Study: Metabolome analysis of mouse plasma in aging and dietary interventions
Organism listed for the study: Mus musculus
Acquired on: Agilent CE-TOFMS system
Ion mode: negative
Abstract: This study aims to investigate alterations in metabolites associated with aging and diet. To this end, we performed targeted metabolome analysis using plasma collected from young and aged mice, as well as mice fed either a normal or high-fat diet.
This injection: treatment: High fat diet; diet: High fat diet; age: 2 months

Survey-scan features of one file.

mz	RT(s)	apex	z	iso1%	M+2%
61.696	782	1.6e3	-	-	-
60.224	783	6.0e3	-	-	-
58.941	784	4.5e3	-	-	-
92.498	784	2.0e3	-	-	-
124.040	784	2.0e3	3	29	-
118.615	784	1.7e3	-	-	-
60.184	784	6.8e3	-	-	-
58.749	784	4.3e3	-	-	-
61.948	784	1.5e3	-	-	-
60.274	785	5.4e3	-	-	-
120.817	785	2.9e3	-	-	-
194.984	785	2.5e3	-	-	-
60.563	786	3.6e3	-	-	-
92.380	786	2.8e3	-	-	-
118.768	786	1.7e3	-	-	-
60.166	786	6.8e3	-	-	-
61.185	786	2.3e3	-	-	-
118.933	787	1.8e3	-	-	-
60.772	788	3.0e3	-	-	-
61.418	788	1.9e3	-	-	-
61.764	788	1.5e3	-	-	-
120.172	789	7.3e3	-	-	-
124.035	789	2.4e3	-	-	-
120.306	790	5.2e3	-	-	-
92.313	790	3.3e3	-	-	-
120.651	790	3.3e3	-	-	-
120.248	791	5.7e3	-	-	-
92.515	792	1.9e3	-	-	-
119.898	792	7.6e3	-	-	-
118.078	792	1.8e3	-	-	-
92.581	795	1.7e3	-	-	-
121.740	795	1.4e3	-	-	-
121.958	795	1.3e3	-	-	-
77.022	796	1.8e3	-	-	-
61.829	796	1.4e3	-	-	-
682.026	796	1.6e3	-	-	-
61.865	796	1.5e3	-	-	-
118.248	797	2.0e3	-	-	-
118.198	798	2.1e3	-	-	-
92.234	798	4.3e3	-	-	-
